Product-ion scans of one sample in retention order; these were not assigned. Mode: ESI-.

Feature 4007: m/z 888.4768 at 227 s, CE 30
500.2671 = 100
501.2708 = 7
502.2670 = 1

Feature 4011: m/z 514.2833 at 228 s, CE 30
514.0762 = 1
514.2817 = 100
514.4432 = 1
514.4824 = 1

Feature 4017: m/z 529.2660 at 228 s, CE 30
58.9208 = 7
124.0074 = 1
166.0178 = 1
273.0768 = 1
529.2650 = 100

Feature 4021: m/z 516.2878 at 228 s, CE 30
122.9755 = 1
516.2825 = 100

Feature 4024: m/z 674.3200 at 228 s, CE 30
74.9259 = 4
639.1474 = 1
674.3193 = 100

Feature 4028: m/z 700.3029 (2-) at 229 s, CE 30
161.0459 = 12
486.7487 = 5
552.2657 = 84
552.7663 = 54
553.2720 = 23
624.2918 = 16
624.8010 = 8
633.2921 = 100
633.7932 = 65
634.2984 = 16
634.7967 = 5
641.9972 = 5
654.3005 = 21
654.7990 = 10
973.5039 = 26
974.5045 = 21
1087.5273 = 10
1088.5367 = 7
1105.5422 = 55
1106.5474 = 40
1107.5446 = 12
1249.5834 = 40
1250.5669 = 23
1251.5970 = 8
1309.5980 = 32
1310.5897 = 24
1311.6211 = 12

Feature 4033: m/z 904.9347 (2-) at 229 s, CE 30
221.0656 = 2
500.2674 = 100
501.2707 = 20
502.2673 = 3
514.2830 = 3
530.2796 = 2
967.4810 = 2
1263.6001 = 5
1264.5906 = 2
1291.5808 = 1
1309.6031 = 45
1310.6060 = 24
1311.6039 = 3

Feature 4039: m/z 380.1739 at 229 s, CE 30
79.9572 = 1
80.9649 = 1
124.0071 = 3
160.8423 = 1
162.8394 = 1
252.0543 = 1
255.1147 = 1
300.1441 = 1
362.2033 = 1
380.1732 = 100

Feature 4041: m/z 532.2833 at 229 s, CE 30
59.0324 = 1
124.0071 = 1
166.0178 = 1
168.0121 = 1
532.2788 = 100

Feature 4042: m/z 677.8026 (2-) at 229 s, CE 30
143.0353 = 6
161.0450 = 18
179.0556 = 8
221.0665 = 11
263.0768 = 5
552.2670 = 77
552.7679 = 40
553.2668 = 14
610.7961 = 4
624.2872 = 8
624.7874 = 6
633.2926 = 81
633.7939 = 58
634.2992 = 15
654.3002 = 7
973.5007 = 53
974.4995 = 26
975.5081 = 8
1087.5306 = 18
1088.5387 = 9
1105.5410 = 100
1106.5403 = 58
1107.5457 = 19
1249.5851 = 46
1250.5845 = 32
1251.5897 = 11
1263.5934 = 6
1309.6056 = 37
1310.6079 = 27
1311.5973 = 11

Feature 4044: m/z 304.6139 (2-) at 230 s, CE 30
79.9569 = 2
80.9650 = 23
96.9599 = 5
192.5712 = 1
205.1237 = 1
223.1331 = 35
304.6135 = 100
322.3735 = 1
408.1729 = 1
512.2694 = 3
513.2700 = 1

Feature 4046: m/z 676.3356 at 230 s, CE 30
675.3270 = 1
676.0319 = 1
676.0927 = 1
676.3337 = 100
676.6401 = 1

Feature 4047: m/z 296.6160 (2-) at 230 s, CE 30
79.9572 = 1
80.9651 = 1
96.9599 = 3
296.6159 = 100
495.2602 = 1
496.2726 = 3
497.2756 = 1
512.2635 = 1

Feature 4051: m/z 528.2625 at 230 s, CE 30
124.0070 = 2
528.2615 = 100

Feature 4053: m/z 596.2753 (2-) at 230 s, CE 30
127.5097 = 4
127.6213 = 2
143.0352 = 1
161.0454 = 2
471.2412 = 6
471.7423 = 3
492.2423 = 1
528.2609 = 2
543.2634 = 1
552.2673 = 8
552.7683 = 5
811.4442 = 7
812.4451 = 2
925.4801 = 4
926.4805 = 2
943.4892 = 9
944.4852 = 4
967.4904 = 1
1087.5293 = 12
1088.5328 = 7
1105.5400 = 3
1106.5417 = 2
1147.5514 = 100
1148.5544 = 57
1149.5515 = 4

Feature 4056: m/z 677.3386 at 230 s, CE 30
85.0294 = 1
101.0241 = 2
113.0241 = 1
131.0347 = 1
161.0449 = 1
221.0670 = 1
552.2676 = 2
552.7669 = 1
633.2957 = 1
633.7953 = 1
677.3376 = 100

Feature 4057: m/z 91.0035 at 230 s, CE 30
44.9981 = 100

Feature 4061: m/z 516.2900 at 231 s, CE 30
515.2856 = 13
516.0796 = 1
516.2835 = 100
516.4883 = 1

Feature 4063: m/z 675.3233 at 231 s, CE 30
74.9260 = 1
75.0374 = 4
629.1992 = 1
639.1375 = 2
640.1342 = 1
675.3227 = 100

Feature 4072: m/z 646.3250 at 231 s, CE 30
152.9956 = 1
554.1851 = 1
646.3247 = 100

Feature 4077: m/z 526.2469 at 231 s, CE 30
152.9954 = 1
193.0344 = 1
526.2460 = 100

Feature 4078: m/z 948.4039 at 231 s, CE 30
500.2689 = 3
512.2697 = 2
514.2823 = 1
528.2618 = 1
529.2677 = 1
530.2778 = 100
531.2807 = 5

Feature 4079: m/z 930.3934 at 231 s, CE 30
500.2656 = 1
512.2673 = 100
513.2712 = 6
530.2765 = 5

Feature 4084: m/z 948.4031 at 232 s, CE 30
500.2651 = 2
501.2716 = 1
512.2667 = 3
514.2791 = 1
528.2603 = 1
530.2778 = 100
531.1748 = 1
531.2808 = 66
532.2778 = 5

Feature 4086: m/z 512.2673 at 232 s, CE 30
56.9196 = 4
512.2670 = 100

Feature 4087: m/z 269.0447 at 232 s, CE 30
268.9682 = 1
268.9841 = 1
269.0444 = 100
269.1038 = 1
269.1214 = 1

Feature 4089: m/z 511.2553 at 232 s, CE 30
56.9156 = 4
56.9196 = 33
113.0242 = 2
128.0590 = 1
128.0717 = 2
175.0239 = 1
335.2225 = 1
511.2551 = 100

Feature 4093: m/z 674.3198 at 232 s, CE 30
75.0373 = 15
84.0726 = 8
85.0293 = 8
122.9761 = 9
158.8463 = 8
169.0892 = 9
179.0556 = 6
269.0474 = 10
584.1965 = 100
585.2036 = 19
586.2045 = 10
630.1994 = 17
638.1406 = 7
640.1349 = 11
658.1540 = 17

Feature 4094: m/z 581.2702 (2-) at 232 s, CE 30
124.1752 = 4
124.2861 = 2
131.0354 = 2
143.0355 = 1
161.0460 = 2
253.1307 = 3
269.0459 = 5
270.0480 = 8
312.0623 = 1
456.2374 = 8
456.7392 = 3
489.2446 = 1
512.2653 = 1
513.2705 = 10
514.2820 = 3
528.2566 = 2
535.3115 = 2
537.2599 = 12
537.7620 = 7
781.4341 = 10
782.4395 = 3
895.4634 = 3
896.4772 = 1
913.4774 = 14
914.4776 = 7
925.4760 = 3
926.4754 = 2
967.4724 = 1
1057.5205 = 18
1058.5225 = 8
1075.5330 = 3
1076.5402 = 2
1102.5441 = 1
1117.5408 = 100
1118.5433 = 52
1119.5439 = 6

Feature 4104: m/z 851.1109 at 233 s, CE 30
253.0499 = 90
254.0535 = 3
269.0450 = 1
333.0064 = 100
334.0098 = 4
512.2673 = 1
530.2797 = 2

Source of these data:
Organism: Mus musculus
Mass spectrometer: Thermo Orbitrap Exploris 120
Study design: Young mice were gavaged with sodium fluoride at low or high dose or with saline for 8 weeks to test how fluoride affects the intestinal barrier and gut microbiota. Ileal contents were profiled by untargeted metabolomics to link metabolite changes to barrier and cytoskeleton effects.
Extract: 80% methanol-water
Time: 8 weeks
Strain: C57BL/6J
Treatment: sodium fluoride (gavage)
Dose: 24 mg/kg
Material: ileal contents
Title: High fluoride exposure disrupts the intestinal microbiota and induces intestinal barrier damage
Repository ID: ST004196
